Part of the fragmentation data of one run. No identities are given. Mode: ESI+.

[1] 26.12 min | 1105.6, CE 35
643.5 365
737.5 375
772.6 470
808.9 999
874.2 480
876.3 636
934.0 887
943.7 428
1061.6 484
1073.3 659
1078.7 463
1085.7 416
1087.5 501
1089.4 819

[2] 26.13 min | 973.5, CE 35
608.8 203
767.2 199
811.0 492
833.7 173
835.4 381
853.9 181
904.8 473
917.1 231
925.4 227
929.5 646
940.9 348
945.5 168
954.8 999
955.6 842

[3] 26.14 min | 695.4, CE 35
273.1 276
427.5 213
449.2 251
473.1 312
501.3 366
518.6 183
519.2 241
651.3 215
659.3 194
662.9 421
663.6 296
675.3 435
676.3 297
677.2 999

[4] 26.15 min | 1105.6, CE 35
471.3 999
629.1 734
635.3 529
647.1 466
665.2 705
677.0 411
679.1 400
761.0 508
767.2 376
793.2 984
797.0 430
826.9 493
925.0 541
972.9 329

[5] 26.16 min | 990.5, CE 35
588.4 17
709.7 35
711.4 999
712.5 377
815.7 27
828.7 23
850.8 21
890.1 21
908.8 19
915.1 27
945.7 23
958.4 43
969.9 20
971.3 18

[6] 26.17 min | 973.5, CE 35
551.4 379
581.2 216
741.1 220
767.1 248
767.8 231
811.4 999
826.8 240
867.6 273
909.4 369
923.3 242
929.1 691
929.9 380
941.4 417
955.7 929

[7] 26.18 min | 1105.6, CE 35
739.6 445
768.5 726
800.2 415
876.4 556
879.6 420
948.9 651
995.3 358
1003.5 679
1013.6 612
1060.3 999
1062.7 383
1074.6 690
1088.8 409
1089.6 559

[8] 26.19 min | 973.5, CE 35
463.3 195
483.3 639
512.7 142
513.4 264
532.3 155
533.2 380
629.1 350
658.9 235
659.6 179
678.4 314
679.1 999
811.0 185
840.3 161
841.0 283

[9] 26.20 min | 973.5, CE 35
480.5 344
633.5 552
707.2 347
726.6 496
794.4 678
797.7 342
811.6 447
815.6 329
929.3 658
930.2 612
942.6 322
954.4 365
955.5 999
956.3 503

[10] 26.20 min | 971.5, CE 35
693.4 169
723.5 277
730.9 229
735.5 205
758.2 234
783.2 149
795.6 174
808.3 119
809.3 284
842.7 213
889.5 130
927.7 223
939.3 115
953.3 999

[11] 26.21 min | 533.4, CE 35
395.4 52
425.4 33
433.4 73
443.4 83
445.3 224
463.3 371
465.4 82
483.2 880
489.4 39
493.4 63
501.4 33
512.6 153
513.3 999
515.2 52

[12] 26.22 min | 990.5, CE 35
336.4 11
692.4 12
711.4 999
712.5 553
817.7 15
827.8 15
828.5 18
841.9 23
859.9 17
928.6 13
946.0 13
972.6 31
974.0 12

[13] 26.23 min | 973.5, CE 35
463.2 283
482.5 164
483.3 661
512.7 163
513.4 246
532.3 188
533.2 414
628.6 165
629.3 282
659.5 394
678.2 424
679.1 999
827.0 194
841.0 329

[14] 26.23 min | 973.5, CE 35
616.1 999
633.0 572
726.4 359
732.6 532
798.0 332
847.4 632
901.4 544
911.8 337
913.4 346
928.5 791
942.5 354
955.1 423
956.3 345
957.4 942

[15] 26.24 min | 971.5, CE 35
559.7 283
576.9 253
588.6 216
626.7 200
737.4 999
739.3 450
777.8 497
905.3 359
911.5 450
912.9 454
935.2 473
942.9 382
951.6 230
953.7 894

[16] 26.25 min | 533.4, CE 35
412.3 28
433.3 93
443.3 59
445.4 176
462.7 40
463.3 233
464.9 25
465.5 45
482.6 109
483.2 600
493.3 69
501.3 26
513.2 999
515.2 42

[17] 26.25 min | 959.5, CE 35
475.0 451
501.0 718
681.3 538
797.1 625
813.4 587
814.1 965
879.8 428
897.3 566
913.7 831
914.7 545
915.6 999
927.8 843
940.4 425
941.7 924

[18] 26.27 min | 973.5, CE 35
463.3 247
482.6 181
483.3 577
512.7 139
513.4 305
533.2 451
629.1 258
659.3 333
678.3 405
679.1 999
810.9 202
827.1 142
840.6 230
841.3 172

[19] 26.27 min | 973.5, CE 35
633.2 298
687.1 253
770.4 496
794.2 433
847.2 270
891.4 308
911.2 285
913.4 367
916.3 259
929.5 531
930.4 403
942.3 289
956.4 999
957.4 789

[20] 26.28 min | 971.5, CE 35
482.8 429
514.8 460
561.7 489
689.3 442
758.1 713
804.9 639
809.3 662
821.2 482
886.4 502
911.2 469
915.3 421
939.3 505
941.2 654
953.4 999

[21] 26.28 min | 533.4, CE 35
425.4 47
433.3 105
443.2 86
445.3 265
463.2 396
465.2 121
482.6 66
483.2 792
493.3 125
500.2 54
501.4 149
512.8 190
513.4 999
515.3 88

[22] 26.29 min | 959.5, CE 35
497.7 533
548.0 322
671.5 333
761.0 603
783.2 324
813.4 434
826.4 510
855.4 338
883.6 472
897.8 363
915.4 689
932.4 332
939.7 428
941.3 999

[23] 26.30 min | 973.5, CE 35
463.2 245
482.2 120
483.3 664
513.2 386
533.2 416
629.1 316
658.7 117
659.4 223
678.1 307
679.1 999
810.2 163
811.1 118
826.7 175
841.0 272

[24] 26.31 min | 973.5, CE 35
307.0 348
581.3 377
616.4 299
694.4 578
812.4 472
817.1 748
848.4 534
889.8 375
911.1 443
928.6 999
930.7 457
947.0 292
954.2 300
955.5 457

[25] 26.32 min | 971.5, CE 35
484.5 228
551.4 251
582.3 303
629.2 271
795.2 257
815.5 275
828.8 256
921.4 312
927.3 276
939.5 279
943.6 293
951.2 320
952.9 999
953.7 358

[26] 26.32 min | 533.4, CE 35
285.2 50
433.3 80
443.3 60
445.4 163
463.2 252
465.5 83
483.2 686
489.5 78
493.4 81
500.4 242
501.2 999
512.7 110
513.3 852
515.3 133

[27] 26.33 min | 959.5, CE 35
379.3 268
481.1 220
483.6 289
497.3 217
499.3 999
606.6 440
689.0 247
779.5 417
789.2 576
827.4 352
915.6 430
927.1 688
941.1 878
941.9 291

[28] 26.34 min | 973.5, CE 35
463.2 194
483.2 593
513.4 353
533.0 442
628.4 131
629.2 227
658.9 202
659.6 225
677.1 204
678.2 360
679.2 999
827.1 174
841.0 357
953.3 137

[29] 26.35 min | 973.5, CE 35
666.1 244
812.4 343
832.2 231
864.0 251
885.8 211
889.2 235
898.7 262
928.6 250
938.0 564
942.2 787
946.4 260
953.4 357
956.3 999
964.8 303

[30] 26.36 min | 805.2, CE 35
264.1 71
265.1 11
271.2 97
273.1 999
274.1 39
275.2 29
277.2 11
303.3 21
339.0 31
355.1 23
357.1 317
449.1 253
450.1 14
451.3 11

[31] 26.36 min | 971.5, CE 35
347.2 266
523.4 195
663.0 302
722.5 375
795.2 206
825.7 294
842.7 273
889.1 300
927.3 511
928.1 218
939.5 422
951.3 343
951.9 189
953.3 999

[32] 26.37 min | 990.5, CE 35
520.8 51
692.6 82
711.5 999
712.6 922
713.5 100
779.2 42
794.4 61
825.3 57
828.7 57
944.4 47
958.4 99
970.1 88
972.0 69
974.0 67

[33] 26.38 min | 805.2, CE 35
264.2 50
271.2 237
272.3 55
273.2 999
274.2 110
275.2 27
339.1 22
355.1 93
356.3 39
357.1 242
358.3 50
447.2 57
449.2 236
450.2 48

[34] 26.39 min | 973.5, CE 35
629.5 155
807.3 194
811.3 999
884.6 196
911.4 184
913.5 230
916.7 137
927.9 154
929.0 418
929.7 225
943.5 198
945.0 209
955.3 396
956.1 221

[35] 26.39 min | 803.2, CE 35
262.1 56
264.2 63
271.1 717
273.1 999
274.4 15
275.4 32
301.2 17
337.2 21
339.1 23
355.1 258
357.1 199
447.2 136
449.2 211
784.6 15

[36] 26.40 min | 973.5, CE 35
681.0 410
709.5 506
718.5 720
812.7 773
828.4 410
841.5 673
882.6 369
911.3 547
930.4 712
931.4 350
954.4 614
955.8 999
956.6 538
957.4 622

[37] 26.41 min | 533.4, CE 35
285.2 28
356.3 14
443.5 13
445.5 26
463.2 36
480.1 11
483.3 76
489.4 46
493.2 14
500.8 220
501.4 999
505.3 18
513.3 102
515.3 55

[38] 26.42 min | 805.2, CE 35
262.1 18
264.1 64
271.1 260
273.1 999
274.2 94
275.1 29
339.0 23
355.1 106
356.2 34
357.1 260
358.2 39
447.2 56
449.1 255
450.2 43

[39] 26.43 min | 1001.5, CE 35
411.5 341
659.4 357
711.5 637
793.7 370
825.4 987
843.4 383
928.6 612
937.9 488
951.2 740
957.7 691
969.5 452
971.5 699
981.1 791
982.8 999

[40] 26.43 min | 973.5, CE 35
387.1 125
546.5 312
633.6 147
733.0 162
768.6 246
811.2 369
838.7 305
853.2 150
900.1 140
910.0 329
911.4 165
925.3 148
928.3 129
929.4 999

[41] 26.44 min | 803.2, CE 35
262.3 80
264.1 39
271.2 833
273.2 999
337.1 31
339.0 29
355.2 284
357.2 181
447.2 215
449.2 237
627.4 29
641.4 33
759.4 41
784.7 40

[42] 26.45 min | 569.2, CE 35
319.3 50
321.2 999
363.2 11
551.1 33

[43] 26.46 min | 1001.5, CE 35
463.2 358
468.8 310
513.5 291
533.1 708
769.1 332
803.2 446
819.1 991
820.3 297
821.3 465
837.2 318
838.2 545
839.1 999
981.3 498
982.4 331

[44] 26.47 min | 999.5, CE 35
445.4 404
489.0 290
507.2 601
600.3 350
718.7 359
719.8 397
819.6 281
823.6 397
837.1 271
853.3 223
896.7 309
955.6 490
980.2 205
981.5 999

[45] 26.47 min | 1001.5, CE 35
742.8 247
763.3 361
804.9 272
806.0 281
839.6 302
840.8 255
903.1 423
914.2 336
926.2 344
942.7 255
958.4 999
967.5 249
970.1 279
984.4 749

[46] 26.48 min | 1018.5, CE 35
329.2 42
645.7 28
711.4 999
712.4 645
713.5 164
873.7 37
955.8 168
956.7 51
957.4 46
958.0 80
986.2 29
998.2 42
999.7 45
1000.7 28

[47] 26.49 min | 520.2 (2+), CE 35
405.1 123
438.3 106
477.2 95
485.5 524
486.3 999
487.1 199
488.2 163
494.4 87
495.2 224
501.3 98
509.2 235
510.2 753
511.2 218
527.2 87

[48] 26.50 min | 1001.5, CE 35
463.5 347
513.4 411
533.3 380
803.2 358
818.2 256
819.1 632
820.1 260
821.1 382
837.2 500
838.2 640
839.2 999
981.1 541
982.3 408
983.2 363

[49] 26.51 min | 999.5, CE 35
331.0 231
427.1 356
445.2 485
446.3 223
489.2 240
507.3 999
719.6 586
837.2 789
853.6 335
917.6 293
955.5 803
968.1 229
981.3 964
991.1 231

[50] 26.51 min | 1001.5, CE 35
773.6 198
803.5 243
815.9 232
837.4 395
851.1 290
856.4 236
890.3 305
937.5 321
939.1 186
950.6 260
958.4 773
970.3 247
984.5 999
986.1 253

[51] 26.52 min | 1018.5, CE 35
329.2 42
709.6 38
711.5 999
712.4 374
713.6 260
739.6 52
873.4 49
955.5 113
956.5 114
957.6 86
958.5 123
974.7 62
986.3 46
1000.5 46

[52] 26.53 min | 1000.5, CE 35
331.2 999
445.2 872
507.2 795
508.5 518
515.7 307
772.7 367
820.3 739
831.3 350
836.8 396
837.7 791
949.1 272
968.5 352
980.6 724
981.8 519

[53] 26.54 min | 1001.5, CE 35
463.3 349
507.3 362
533.1 358
818.9 618
820.0 322
821.1 402
837.2 863
838.1 636
839.1 627
963.6 423
979.8 528
981.0 875
982.2 999
983.2 638

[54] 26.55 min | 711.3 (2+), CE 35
273.2 369
460.1 274
542.2 395
632.2 200
640.9 175
645.3 315
661.3 197
688.3 167
833.0 175
877.5 169
878.7 258
879.5 999
1011.4 360
1289.3 368

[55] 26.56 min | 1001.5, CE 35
356.3 251
403.3 249
446.0 200
512.3 163
810.4 218
840.7 165
922.1 235
924.5 194
938.4 320
939.2 168
958.1 298
969.8 460
981.7 209
984.6 999

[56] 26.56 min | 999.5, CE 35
331.2 572
431.4 490
445.1 999
507.4 845
514.6 486
515.5 509
691.4 403
794.5 496
836.5 999
852.6 464
955.2 694
955.8 913
967.4 546
981.1 860

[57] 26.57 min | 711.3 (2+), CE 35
273.2 397
460.2 327
542.4 383
623.3 141
630.4 220
632.3 175
640.8 192
645.4 325
833.4 236
878.7 155
879.3 999
880.4 239
1011.4 271
1289.4 372

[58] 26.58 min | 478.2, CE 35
217.2 27
235.1 270
253.2 66
321.2 24
339.0 999
340.1 87
357.0 452
358.0 28
433.4 26
442.7 848
443.9 45
459.3 37
460.9 832
462.0 39

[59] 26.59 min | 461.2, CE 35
213.1 32
235.0 104
237.2 42
253.1 52
338.4 34
339.0 455
357.1 150
375.2 68
417.3 622
425.4 48
429.3 28
441.5 101
442.7 999
444.1 29

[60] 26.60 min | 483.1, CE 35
231.2 15
275.2 41
291.3 121
335.2 569
341.0 16
353.3 37
379.3 397
395.3 245
397.4 152
439.3 999
447.1 30
464.6 32
465.3 52
466.0 15

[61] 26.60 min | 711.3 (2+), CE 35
273.2 999
275.2 137
387.4 204
449.1 152
451.3 150
453.1 418
454.0 527
661.1 141
693.3 143
827.5 226
877.4 585
878.5 269
879.4 308
1289.3 207

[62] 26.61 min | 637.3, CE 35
371.3 38
484.2 94
492.4 69
493.3 11
514.3 53
516.2 999
592.5 17
593.5 123
605.3 172
617.2 35
619.3 18

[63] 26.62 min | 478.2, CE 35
235.1 296
236.2 29
253.2 79
321.0 29
339.1 999
340.1 109
357.0 472
358.1 39
433.4 26
442.1 162
442.8 764
444.0 47
460.8 865
461.9 76

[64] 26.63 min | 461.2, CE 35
213.1 27
217.2 17
235.2 70
253.2 33
285.4 17
339.0 309
357.0 87
375.3 82
417.3 999
429.4 18
441.3 75
442.2 88
442.8 570
451.6 19

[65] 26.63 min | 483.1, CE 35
275.3 35
291.4 150
335.2 534
341.0 21
343.2 18
353.2 39
379.2 314
395.3 208
397.2 154
439.3 999
446.7 24
451.0 19
464.6 43
465.2 72

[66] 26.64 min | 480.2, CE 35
235.1 151
237.1 189
255.3 62
339.0 420
340.3 255
341.2 888
357.0 82
358.2 77
359.2 525
442.8 204
444.0 252
444.8 665
461.9 218
462.8 999

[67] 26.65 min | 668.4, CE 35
217.1 121
270.9 133
307.0 86
325.0 189
326.7 196
488.7 264
492.6 87
544.2 85
545.3 308
624.3 99
636.1 513
648.4 493
649.5 99
650.4 999

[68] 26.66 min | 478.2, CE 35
235.1 313
236.1 44
253.1 71
339.0 999
340.2 126
357.0 498
358.1 53
433.4 47
441.4 53
442.2 131
442.9 867
459.3 58
460.9 943
462.0 72

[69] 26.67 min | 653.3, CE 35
285.2 24
303.3 44
305.2 24
319.2 12
508.3 11
530.2 59
577.2 31
603.3 15
609.5 21
621.1 672
633.3 999
634.3 39
635.4 163

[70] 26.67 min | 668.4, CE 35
217.0 174
271.0 156
307.1 176
325.0 274
326.9 131
488.7 532
544.5 250
545.3 449
624.4 156
635.5 160
636.3 999
648.3 688
649.8 531
650.5 859

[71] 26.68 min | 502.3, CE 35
230.9 285
248.9 999
266.9 50
303.2 40
305.2 44
322.9 95
392.8 45
457.2 43
466.4 43
470.2 119
482.5 36
483.5 91
484.3 184
484.9 405

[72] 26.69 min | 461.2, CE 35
213.2 30
235.0 29
299.3 20
338.5 18
339.2 92
357.2 45
375.3 57
401.2 21
417.4 999
425.0 18
441.3 48
442.9 271
451.3 24
452.2 24

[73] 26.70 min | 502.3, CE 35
231.0 293
248.9 999
249.9 32
251.1 22
266.7 34
303.1 35
305.0 55
323.1 68
392.7 33
466.0 25
467.0 34
482.9 32
484.1 145
484.9 290

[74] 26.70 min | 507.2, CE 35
287.1 999
288.0 11
289.2 25
373.3 11
401.2 76
417.3 142
449.3 12

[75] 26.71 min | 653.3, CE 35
285.2 26
287.2 12
301.2 10
303.2 46
305.4 21
530.3 32
577.4 25
609.4 11
620.4 77
621.3 530
633.3 999
634.4 44
635.3 138

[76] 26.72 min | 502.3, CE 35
231.1 101
248.4 109
249.1 439
255.2 170
358.1 115
399.3 123
458.3 105
459.3 999
470.2 194
471.2 190
482.5 123
484.3 242
485.2 553
486.1 211

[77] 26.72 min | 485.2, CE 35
231.1 557
248.9 293
303.2 222
305.1 597
317.2 999
323.0 328
339.3 291
381.3 283
399.4 164
439.2 280
440.3 146
441.3 706
466.6 217
467.2 522

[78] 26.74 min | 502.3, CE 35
213.0 16
218.8 21
231.0 253
248.9 999
250.0 27
266.8 46
303.0 39
305.2 59
323.0 66
392.7 43
466.6 41
483.1 24
483.9 66
484.8 318

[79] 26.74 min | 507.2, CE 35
287.1 999
288.1 12
289.2 24
373.3 10
401.2 86
417.2 146

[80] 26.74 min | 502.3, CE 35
230.4 26
231.0 190
249.0 999
266.7 65
305.1 35
323.0 97
340.6 25
355.3 24
399.3 33
459.3 220
466.5 46
470.3 62
483.9 223
484.8 833

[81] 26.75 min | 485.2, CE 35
231.1 999
249.1 663
303.0 680
305.1 840
317.2 564
323.1 616
339.1 395
399.1 179
439.3 382
441.3 712
453.2 183
465.1 191
466.5 149
467.2 885

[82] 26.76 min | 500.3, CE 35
259.3 313
299.0 269
355.5 517
373.4 260
410.1 241
424.1 300
431.4 344
440.0 265
444.2 296
454.3 217
468.4 999
470.9 244
472.3 674
482.4 549

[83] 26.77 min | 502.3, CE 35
218.9 27
231.0 272
249.0 999
250.0 23
251.0 25
266.8 38
303.0 34
305.2 50
322.9 83
392.7 39
466.3 27
467.0 27
483.8 76
484.9 356

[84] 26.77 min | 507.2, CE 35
287.1 999
288.2 15
289.1 25
401.3 78
417.2 148

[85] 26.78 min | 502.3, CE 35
231.0 207
249.0 975
266.8 52
303.0 28
305.1 58
323.0 55
392.6 62
399.3 89
459.3 254
466.3 37
466.9 58
483.4 68
484.8 999
485.9 27

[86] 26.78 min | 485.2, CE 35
231.0 999
249.0 560
303.1 675
305.1 680
317.1 138
323.0 408
339.2 125
421.3 131
439.3 670
441.5 308
449.3 158
465.3 162
466.6 152
467.3 541

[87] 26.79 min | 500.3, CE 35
181.6 347
197.1 433
317.1 228
330.2 348
349.6 344
355.3 546
401.5 112
436.4 236
457.1 254
464.8 293
465.5 332
482.4 999

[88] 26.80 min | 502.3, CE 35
218.8 24
231.0 264
249.0 999
250.0 23
266.8 43
303.1 40
305.1 53
323.0 78
392.8 39
466.0 30
466.8 26
483.2 22
484.0 73
484.9 300

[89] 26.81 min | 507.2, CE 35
287.0 999
288.1 14
289.2 24
401.2 77
417.2 147
449.4 10

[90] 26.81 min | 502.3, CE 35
231.0 355
232.0 207
248.4 208
249.1 999
250.0 611
267.3 78
306.1 81
399.3 241
441.3 88
457.1 131
459.3 683
467.3 138
484.9 389
485.8 938

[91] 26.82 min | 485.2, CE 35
231.1 931
249.0 759
303.1 532
305.0 671
317.2 151
323.0 394
392.8 126
411.3 131
421.4 319
439.2 960
441.2 376
449.3 204
465.2 171
467.3 999

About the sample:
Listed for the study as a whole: Medicago truncatula, blank sample
Mass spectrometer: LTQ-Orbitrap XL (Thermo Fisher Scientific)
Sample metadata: organism: Medicago truncatula; tissue: shoot; cultivar: Jemalong A17; treatment: 18O-labeled
Study: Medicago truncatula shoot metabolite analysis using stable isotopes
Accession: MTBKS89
